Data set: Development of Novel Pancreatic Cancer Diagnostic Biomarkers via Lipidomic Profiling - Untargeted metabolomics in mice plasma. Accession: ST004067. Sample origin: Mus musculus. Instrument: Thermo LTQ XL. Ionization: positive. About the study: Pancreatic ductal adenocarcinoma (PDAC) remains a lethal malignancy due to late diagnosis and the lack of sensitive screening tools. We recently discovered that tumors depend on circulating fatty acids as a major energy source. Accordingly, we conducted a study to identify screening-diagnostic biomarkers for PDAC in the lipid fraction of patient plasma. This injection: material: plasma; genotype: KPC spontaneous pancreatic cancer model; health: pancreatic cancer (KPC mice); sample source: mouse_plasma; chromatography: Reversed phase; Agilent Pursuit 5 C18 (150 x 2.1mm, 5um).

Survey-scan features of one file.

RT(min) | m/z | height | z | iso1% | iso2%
1.34 | 179.063 | 8.5e5 | - | - | -
1.37 | 273.066 | 3.9e6 | - | - | -
1.37 | 347.202 | 9.4e5 | - | - | -
1.37 | 295.048 | 7.9e5 | - | - | -
1.40 | 251.084 | 2.7e6 | - | - | -
1.48 | 455.300 | 8.8e5 | - | - | -
1.49 | 275.081 | 1.2e6 | - | - | -
1.50 | 253.099 | 2.6e6 | - | - | -
1.50 | 229.140 | 1.3e6 | - | - | -
1.51 | 207.158 | 1.7e6 | - | - | -
1.54 | 391.229 | 1.2e6 | - | - | -
1.54 | 135.101 | 9.1e5 | - | - | -
1.56 | 359.202 | 1.5e6 | - | - | -
1.59 | 267.115 | 6.5e6 | - | - | -
1.60 | 289.097 | 2.3e6 | - | - | -
1.61 | 301.099 | 6.1e6 | 1 | 15 | -
1.61 | 323.081 | 1.9e6 | - | - | -
1.65 | 168.047 | 8.1e6 | - | - | -
1.66 | 405.244 | 2.2e6 | - | - | -
1.66 | 373.218 | 1.7e6 | - | - | -
1.66 | 421.316 | 1.1e6 | - | - | -
1.73 | 376.258 | 6.9e7 | 1 | 22 | -
1.75 | 378.264 | 1.9e6 | - | - | -
1.75 | 751.509 | 1.7e6 | 1 | 50 | -
1.77 | 79.075 | 2.0e6 | - | - | -
1.80 | 393.284 | 2.2e7 | 1 | 22 | -
1.80 | 398.240 | 8.3e6 | 1 | 21 | -
1.82 | 449.347 | 8.2e5 | - | - | -
1.84 | 419.259 | 2.6e6 | - | - | -
1.84 | 387.233 | 1.3e6 | - | - | -
1.84 | 405.244 | 7.1e5 | - | - | -
1.87 | 373.218 | 1.4e6 | - | - | -
2.01 | 121.122 | 1.7e7 | 1 | 8 | -
2.01 | 103.111 | 9.4e6 | 1 | 7 | -
2.07 | 433.275 | 2.0e6 | - | - | -
2.09 | 135.101 | 1.1e6 | - | - | -
2.11 | 401.249 | 5.9e5 | - | - | -
2.14 | 205.074 | 1.1e6 | - | - | -
2.18 | 145.016 | 1.2e6 | - | - | -
2.19 | 392.253 | 1.6e6 | - | - | -
2.19 | 414.234 | 7.9e5 | - | - | -
2.28 | 260.236 | 1.9e6 | - | - | -
2.28 | 185.164 | 8.9e5 | - | - | -
2.29 | 239.161 | 8.6e5 | - | - | -
2.31 | 157.083 | 5.9e5 | - | - | -
2.33 | 199.168 | 5.7e5 | - | - | -
2.36 | 447.290 | 1.7e6 | - | - | -
2.36 | 401.249 | 1.1e6 | - | - | -
2.36 | 433.274 | 6.8e5 | - | - | -
2.55 | 431.275 | 2.5e6 | - | - | -
2.56 | 426.319 | 3.0e6 | 1 | 24 | -
2.56 | 355.262 | 2.6e6 | 1 | 28 | -
2.56 | 391.282 | 9.4e5 | - | - | -
2.57 | 373.272 | 5.4e6 | 1 | 27 | -
2.67 | 461.306 | 9.8e5 | - | - | -
2.68 | 277.178 | 5.8e5 | - | - | -
2.69 | 274.273 | 9.8e5 | - | - | -
2.70 | 235.168 | 5.3e5 | - | - | -
2.74 | 157.083 | 5.8e5 | - | - | -
2.77 | 205.075 | 9.4e5 | - | - | -
2.79 | 239.199 | 5.2e5 | - | - | -
2.86 | 288.288 | 6.5e6 | 1 | 17 | -
2.93 | 259.189 | 1.1e7 | 1 | 14 | -
2.93 | 281.171 | 7.5e6 | 1 | 13 | -
2.93 | 260.231 | 2.3e6 | - | - | -
2.93 | 185.116 | 9.6e5 | - | - | -
2.99 | 301.140 | 7.5e6 | 1 | 17 | -
2.99 | 149.023 | 4.0e6 | - | - | -
3.02 | 205.084 | 1.8e6 | - | - | -
3.03 | 279.158 | 7.0e6 | 1 | 16 | -
3.10 | 415.291 | 5.2e6 | 1 | 22 | -
3.12 | 393.309 | 4.4e7 | 1 | 26 | 3
3.14 | 61.064 | 7.0e6 | - | - | -
3.14 | 290.283 | 6.7e6 | 1 | 20 | -
3.20 | 352.305 | 4.2e6 | - | - | -
3.23 | 349.234 | 2.1e6 | - | - | -
3.23 | 344.278 | 1.8e6 | - | - | -
3.29 | 309.202 | 5.6e7 | 1 | 17 | -
3.32 | 287.221 | 2.8e7 | 1 | 17 | -
3.32 | 304.247 | 2.3e7 | 1 | 17 | -
3.32 | 111.116 | 1.5e7 | - | - | -
3.32 | 69.069 | 2.1e6 | - | - | -
3.35 | 199.168 | 4.4e7 | 1 | 13 | -
3.35 | 325.176 | 3.2e6 | - | - | -
3.39 | 227.211 | 1.3e6 | - | - | -
3.42 | 329.257 | 8.3e5 | - | - | -
3.45 | 205.085 | 8.7e5 | - | - | -
3.48 | 280.161 | 5.8e5 | - | - | -
3.55 | 590.487 | 8.9e5 | - | - | -
3.56 | 135.101 | 8.1e5 | - | - | -
3.57 | 302.143 | 6.5e5 | - | - | -
3.57 | 157.083 | 5.3e5 | - | - | -
3.58 | 281.171 | 1.8e6 | - | - | -
3.61 | 297.239 | 4.5e5 | - | - | -
3.65 | 351.322 | 9.5e5 | - | - | -
3.67 | 568.338 | 1.2e6 | - | - | -
3.67 | 494.322 | 1.0e6 | - | - | -
3.67 | 241.226 | 7.4e5 | - | - | -
3.72 | 228.231 | 3.3e6 | - | - | -
3.72 | 79.075 | 1.6e6 | - | - | -
3.72 | 122.125 | 9.5e5 | - | - | -
3.77 | 568.338 | 1.3e6 | - | - | -
3.77 | 275.257 | 7.9e5 | - | - | -
3.78 | 316.320 | 3.3e6 | 1 | 20 | -
3.78 | 544.337 | 2.7e6 | 1 | 32 | -
3.82 | 200.200 | 2.7e6 | - | - | -
3.82 | 542.319 | 2.3e6 | - | - | -
3.83 | 520.337 | 1.9e7 | 1 | 30 | 5
3.85 | 172.132 | 1.1e6 | - | - | -
3.86 | 478.290 | 9.5e5 | - | - | -
3.87 | 288.267 | 9.7e5 | - | - | -
3.91 | 214.252 | 2.6e6 | - | - | -
3.94 | 255.242 | 2.1e7 | 1 | 16 | -
3.94 | 212.236 | 1.5e6 | - | - | -
3.94 | 309.250 | 3.2e6 | - | - | -
3.98 | 242.246 | 7.9e5 | - | - | -
3.98 | 522.353 | 2.0e6 | - | - | -
4.01 | 122.125 | 8.3e5 | - | - | -
4.02 | 496.337 | 3.3e7 | 1 | 25 | 4
4.05 | 518.319 | 4.2e6 | 1 | 25 | -
4.06 | 377.265 | 6.5e6 | 1 | 20 | -
4.06 | 337.272 | 6.2e6 | - | - | -
4.06 | 355.282 | 5.8e6 | - | - | -
4.07 | 230.247 | 1.4e7 | 1 | 14 | -
4.10 | 242.247 | 2.9e6 | - | - | -
4.10 | 522.352 | 8.4e6 | 1 | 29 | -
4.14 | 372.309 | 2.7e6 | - | - | -
4.18 | 269.257 | 1.4e7 | - | - | -
4.18 | 316.320 | 4.7e6 | - | - | -
4.18 | 318.314 | 4.4e6 | - | - | -
4.18 | 301.140 | 2.8e6 | - | - | -
4.21 | 256.262 | 2.6e7 | 1 | 18 | -
4.23 | 365.301 | 4.5e6 | - | - | -
4.24 | 325.309 | 8.5e6 | 1 | 18 | -
4.24 | 283.262 | 3.2e6 | - | - | -
4.25 | 313.272 | 3.2e6 | - | - | -
4.25 | 353.265 | 1.5e6 | - | - | -
4.29 | 510.353 | 2.3e6 | - | - | -
4.29 | 282.278 | 1.2e7 | - | - | -
4.31 | 228.231 | 4.1e7 | 1 | 15 | -
4.32 | 270.278 | 3.2e6 | - | - | -
4.33 | 379.280 | 2.6e6 | - | - | -
4.33 | 339.288 | 2.6e6 | - | - | -
4.33 | 353.264 | 2.4e6 | - | - | -
4.40 | 353.255 | 2.7e6 | - | - | -
4.41 | 283.273 | 9.0e7 | 1 | 20 | 2
4.41 | 240.267 | 5.1e6 | - | - | -
4.41 | 565.539 | 2.6e6 | - | - | -
4.41 | 337.281 | 2.6e7 | 1 | 18 | -
4.41 | 651.573 | 2.8e6 | - | - | -
4.43 | 408.307 | 3.1e6 | - | - | -
4.44 | 546.351 | 7.9e6 | 1 | 28 | -
4.46 | 524.369 | 1.6e7 | 1 | 29 | -
4.51 | 298.309 | 7.6e6 | 1 | 21 | -
4.56 | 242.247 | 7.7e6 | - | - | -
4.56 | 228.195 | 4.9e6 | - | - | -
4.57 | 270.278 | 1.8e7 | 1 | 18 | -
4.59 | 279.158 | 3.8e6 | - | - | -
4.60 | 149.023 | 4.1e6 | - | - | -
4.60 | 167.033 | 1.4e6 | - | - | -
4.62 | 297.289 | 1.1e7 | - | - | -
4.64 | 371.100 | 6.5e6 | - | - | -
4.65 | 351.297 | 2.9e6 | - | - | -
4.66 | 413.264 | 1.8e7 | 1 | 24 | -
4.67 | 284.293 | 1.1e7 | 1 | 19 | -
4.67 | 306.275 | 3.4e6 | - | - | -
4.69 | 391.283 | 2.3e7 | 1 | 27 | -
4.71 | 473.315 | 6.4e6 | 1 | 31 | -
4.71 | 424.340 | 1.6e6 | - | - | -
4.73 | 371.314 | 1.1e7 | 1 | 24 | -
4.73 | 310.309 | 6.5e6 | - | - | -
4.73 | 393.296 | 5.8e6 | - | - | -
4.77 | 312.324 | 4.8e6 | - | - | -
4.79 | 298.309 | 2.5e6 | - | - | -
4.79 | 256.262 | 7.6e7 | 1 | 18 | -
4.82 | 301.139 | 1.3e6 | - | - | -
4.84 | 336.324 | 1.2e6 | - | - | -
4.85 | 377.297 | 1.9e6 | - | - | -
4.86 | 381.286 | 3.9e6 | - | - | -
4.86 | 366.315 | 3.3e6 | - | - | -
4.87 | 621.601 | 2.2e6 | - | - | -
4.87 | 311.304 | 7.9e7 | 1 | 21 | 2
4.87 | 268.299 | 4.5e6 | - | - | -
4.88 | 365.312 | 1.5e7 | - | - | -
4.94 | 244.262 | 9.0e5 | - | - | -
4.94 | 419.306 | 2.6e6 | - | - | -
4.98 | 326.340 | 8.6e6 | 1 | 22 | -
5.01 | 462.144 | 1.9e6 | - | - | -
5.01 | 445.118 | 1.9e6 | - | - | -
5.01 | 280.262 | 1.4e6 | - | - | -
5.01 | 282.278 | 1.3e6 | - | - | -
5.01 | 79.075 | 1.0e6 | - | - | -
5.01 | 524.368 | 8.2e5 | - | - | -
5.03 | 270.278 | 8.8e6 | 1 | 18 | -
5.06 | 298.309 | 2.1e7 | 1 | 20 | -
5.06 | 320.291 | 1.4e6 | - | - | -
5.07 | 352.356 | 1.3e6 | - | - | -
5.08 | 312.325 | 2.0e6 | - | - | -
5.08 | 340.356 | 9.0e5 | - | - | -
5.11 | 505.343 | 2.1e6 | - | - | -
5.11 | 301.140 | 1.5e6 | - | - | -
5.13 | 524.368 | 1.0e6 | - | - | -
5.17 | 407.384 | 8.8e6 | 1 | 24 | -
5.17 | 251.095 | 1.4e6 | - | - | -
5.18 | 338.340 | 4.9e7 | 1 | 23 | -
5.18 | 323.233 | 4.4e6 | - | - | -
5.18 | 98.984 | 2.8e6 | - | - | -
5.18 | 211.108 | 1.8e6 | - | - | -
5.18 | 435.358 | 4.8e7 | 1 | 26 | 4
5.18 | 360.322 | 1.1e7 | 1 | 21 | -
5.18 | 457.339 | 7.3e6 | 1 | 27 | -
5.18 | 869.708 | 1.7e6 | - | - | -
5.26 | 340.355 | 8.8e6 | 1 | 26 | -
5.28 | 366.321 | 2.3e6 | - | - | -
5.30 | 284.293 | 7.7e7 | 1 | 20 | -
5.31 | 391.282 | 1.9e6 | - | - | -
5.32 | 421.323 | 9.7e6 | 1 | 25 | -
5.33 | 179.063 | 5.0e6 | - | - | -
5.33 | 405.328 | 3.3e6 | - | - | -
5.33 | 149.022 | 1.6e6 | - | - | -
5.35 | 279.158 | 2.2e6 | - | - | -
5.35 | 259.189 | 1.8e6 | - | - | -
5.37 | 298.309 | 2.5e6 | - | - | -
5.37 | 419.343 | 1.6e6 | - | - | -
5.37 | 536.163 | 1.2e6 | - | - | -
5.45 | 301.140 | 1.3e6 | - | - | -
5.53 | 464.319 | 9.7e5 | - | - | -
5.54 | 127.147 | 9.0e5 | - | - | -
5.56 | 425.360 | 5.1e7 | 1 | 30 | 4
5.56 | 308.293 | 2.4e6 | - | - | -
5.61 | 463.317 | 4.7e6 | - | - | -
5.61 | 313.236 | 2.0e6 | - | - | -
5.62 | 447.342 | 1.5e7 | 1 | 29 | -
5.62 | 242.283 | 5.3e6 | - | - | -
5.63 | 281.210 | 4.0e6 | - | - | -
5.65 | 682.631 | 2.0e6 | - | - | -
5.65 | 396.419 | 1.1e6 | - | - | -
5.68 | 340.356 | 1.0e6 | - | - | -
5.71 | 155.069 | 1.3e6 | - | - | -
5.71 | 366.371 | 1.2e6 | - | - | -
5.80 | 281.210 | 9.4e5 | - | - | -
5.80 | 281.178 | 1.0e6 | - | - | -
5.83 | 322.309 | 9.0e5 | - | - | -
5.87 | 442.352 | 6.3e6 | 1 | 26 | -
5.87 | 259.189 | 1.3e6 | - | - | -
5.87 | 391.282 | 8.5e5 | - | - | -
5.87 | 258.278 | 4.7e7 | 1 | 18 | -
5.87 | 312.325 | 1.8e6 | - | - | -
5.90 | 701.557 | 8.6e5 | - | - | -
5.91 | 260.284 | 5.8e5 | - | - | -
6.00 | 536.428 | 5.7e5 | - | - | -
6.01 | 301.140 | 2.4e6 | - | - | -
6.01 | 281.171 | 1.2e6 | - | - | -
6.01 | 115.347 | 6.1e5 | - | - | -
6.01 | 413.264 | 5.1e5 | - | - | -
6.01 | 195.035 | 4.5e5 | - | - | -
6.02 | 279.158 | 1.4e6 | - | - | -
6.05 | 209.051 | 5.7e5 | - | - | -
6.06 | 256.262 | 4.6e5 | - | - | -
6.10 | 149.023 | 1.1e6 | - | - | -
6.14 | 368.350 | 8.5e5 | - | - | -
6.16 | 135.101 | 4.2e5 | - | - | -
6.21 | 424.449 | 1.1e6 | - | - | -
6.28 | 115.348 | 5.3e5 | - | - | -
6.31 | 782.567 | 3.0e6 | 1 | 44 | -
6.31 | 920.722 | 4.8e5 | - | - | -
6.32 | 663.450 | 5.7e6 | 1 | 45 | 11
6.32 | 685.432 | 8.9e5 | - | - | -
6.33 | 115.369 | 8.9e5 | - | - | -
6.33 | 146.009 | 7.5e5 | - | - | -
6.33 | 77.228 | 6.1e5 | - | - | -
6.33 | 93.446 | 5.8e5 | - | - | -
6.35 | 703.571 | 5.4e6 | 1 | 42 | 11
6.36 | 146.005 | 5.3e5 | - | - | -
6.41 | 806.565 | 1.6e6 | 1 | 47 | -
6.43 | 379.353 | 8.1e6 | 1 | 22 | -
6.47 | 259.206 | 4.6e5 | - | - | -
6.47 | 279.157 | 3.8e5 | - | - | -
6.47 | 301.139 | 3.5e5 | - | - | -
6.48 | 146.007 | 3.8e5 | - | - | -
6.48 | 149.022 | 3.2e5 | - | - | -
6.54 | 782.566 | 1.7e6 | 1 | 47 | -
6.60 | 146.004 | 2.1e5 | - | - | -
6.65 | 760.572 | 3.1e5 | - | - | -
6.83 | 259.281 | 9.3e5 | - | - | -
6.84 | 115.358 | 2.9e5 | - | - | -
6.86 | 209.050 | 3.6e5 | - | - | -
6.86 | 122.125 | 2.9e5 | - | - | -
6.86 | 195.035 | 2.7e5 | - | - | -
6.86 | 780.548 | 2.5e5 | - | - | -
6.90 | 281.171 | 4.3e5 | - | - | -
6.91 | 452.480 | 1.7e6 | 1 | 30 | -
6.91 | 391.282 | 3.3e5 | - | - | -
6.91 | 115.350 | 3.5e5 | - | - | -
6.95 | 782.566 | 4.2e5 | - | - | -
6.97 | 369.349 | 1.8e7 | 1 | 29 | 5
6.97 | 758.566 | 3.5e6 | 1 | 43 | 11
6.98 | 784.581 | 1.3e6 | 1 | 53 | -
6.98 | 115.355 | 6.5e5 | - | - | -
6.99 | 115.358 | 8.7e5 | - | - | -
6.99 | 145.996 | 7.0e5 | - | - | -
6.99 | 93.438 | 5.7e5 | - | - | -
7.02 | 768.586 | 5.8e5 | - | - | -
7.02 | 145.996 | 4.5e5 | - | - | -
7.02 | 77.221 | 4.0e5 | - | - | -
7.03 | 301.139 | 8.0e5 | - | - | -
7.04 | 772.581 | 8.9e5 | 1 | 51 | -
7.05 | 391.282 | 4.3e5 | - | - | -
7.06 | 79.075 | 6.2e5 | - | - | -
7.06 | 149.022 | 4.9e5 | - | - | -
7.07 | 259.203 | 7.3e5 | - | - | -
7.07 | 281.171 | 4.8e5 | - | - | -
7.07 | 279.158 | 6.0e5 | - | - | -
7.09 | 272.293 | 1.6e6 | - | - | -
7.09 | 259.281 | 6.6e5 | - | - | -
7.09 | 209.050 | 4.0e5 | - | - | -
7.14 | 834.596 | 5.3e5 | 1 | 49 | -
7.14 | 734.564 | 3.4e5 | - | - | -
7.15 | 195.035 | 2.6e5 | - | - | -
7.19 | 284.293 | 3.9e5 | - | - | -
7.19 | 135.101 | 2.5e5 | - | - | -
7.19 | 273.296 | 2.4e5 | - | - | -
7.20 | 760.582 | 1.1e6 | 1 | 48 | -
7.28 | 811.600 | 5.5e5 | - | - | -
7.31 | 810.596 | 1.2e6 | - | - | -
7.31 | 466.495 | 1.8e5 | - | - | -
7.32 | 115.360 | 5.0e5 | - | - | -
7.32 | 146.003 | 4.0e5 | - | - | -
7.32 | 77.224 | 3.5e5 | - | - | -
7.32 | 93.440 | 3.2e5 | - | - | -
7.32 | 383.365 | 2.7e5 | - | - | -
7.37 | 185.092 | 3.2e5 | - | - | -
7.37 | 143.045 | 2.4e5 | - | - | -
7.37 | 115.014 | 1.4e5 | - | - | -
7.38 | 809.582 | 1.2e5 | - | - | -
7.40 | 786.597 | 2.0e6 | - | - | -
7.40 | 115.361 | 2.5e5 | - | - | -
7.44 | 787.600 | 9.5e5 | - | - | -
7.56 | 421.399 | 3.2e5 | - | - | -
7.59 | 259.265 | 3.6e5 | - | - | -
7.60 | 115.361 | 3.5e5 | - | - | -
7.61 | 808.578 | 3.3e5 | - | - | -
7.61 | 788.603 | 2.5e5 | - | - | -
7.69 | 115.365 | 3.5e5 | - | - | -
7.76 | 115.354 | 3.3e5 | - | - | -
7.77 | 480.511 | 4.5e6 | 1 | 32 | -
7.82 | 259.262 | 4.1e5 | - | - | -
7.87 | 135.101 | 3.3e5 | - | - | -
7.90 | 259.281 | 4.6e5 | - | - | -
7.92 | 259.189 | 9.9e5 | - | - | -
7.92 | 104.106 | 4.7e5 | - | - | -
7.95 | 259.252 | 4.3e5 | - | - | -
7.95 | 195.035 | 4.2e5 | - | - | -
7.99 | 270.314 | 6.8e6 | 1 | 19 | -
8.00 | 143.045 | 4.7e5 | - | - | -
8.05 | 494.527 | 9.4e5 | - | - | -
8.05 | 391.282 | 5.3e5 | - | - | -
8.19 | 788.613 | 6.6e5 | - | - | -
8.26 | 143.045 | 4.5e5 | - | - | -
8.29 | 259.200 | 8.1e5 | - | - | -
8.40 | 286.309 | 4.5e7 | 1 | 20 | -
8.40 | 115.364 | 6.3e5 | - | - | -
8.40 | 259.281 | 5.9e5 | - | - | -
8.44 | 288.315 | 7.5e5 | - | - | -
8.50 | 104.106 | 5.9e5 | - | - | -
8.53 | 564.459 | 4.5e5 | - | - | -
8.58 | 302.143 | 4.4e5 | - | - | -
8.59 | 104.106 | 6.5e5 | - | - | -
8.67 | 647.456 | 1.3e6 | 1 | 45 | -
8.68 | 259.189 | 1.2e6 | - | - | -
8.78 | 508.543 | 5.5e6 | 1 | 38 | -
8.84 | 259.189 | 1.3e6 | - | - | -
9.03 | 259.200 | 1.2e6 | - | - | -
9.08 | 464.449 | 4.6e6 | - | - | -
9.12 | 463.445 | 1.7e7 | - | - | -
9.12 | 465.453 | 5.8e5 | - | - | -
9.12 | 309.202 | 5.5e5 | - | - | -
9.13 | 104.106 | 6.6e5 | - | - | -
9.25 | 104.106 | 6.3e5 | - | - | -
9.32 | 79.075 | 5.2e5 | - | - | -
9.46 | 79.075 | 6.6e5 | - | - | -
9.51 | 369.350 | 9.7e5 | - | - | -
9.51 | 536.574 | 6.3e5 | - | - | -
9.54 | 259.281 | 6.4e5 | - | - | -
9.72 | 279.158 | 1.7e6 | - | - | -
9.72 | 258.278 | 5.0e6 | - | - | -
9.76 | 259.263 | 8.9e5 | - | - | -
9.86 | 259.189 | 1.4e6 | - | - | -
9.90 | 391.282 | 9.7e5 | - | - | -
9.94 | 259.254 | 6.7e5 | - | - | -
10.01 | 369.349 | 5.3e5 | - | - | -
10.04 | 259.199 | 1.3e6 | - | - | -
10.10 | 259.189 | 1.5e6 | - | - | -
10.12 | 536.574 | 4.2e6 | 1 | 38 | -
10.12 | 601.546 | 1.2e6 | - | - | -
10.31 | 259.199 | 1.3e6 | - | - | -
10.32 | 494.527 | 6.2e5 | - | - | -
10.87 | 259.189 | 1.4e6 | - | - | -
10.87 | 383.815 | 8.0e5 | - | - | -
10.89 | 578.621 | 6.2e5 | - | - | -
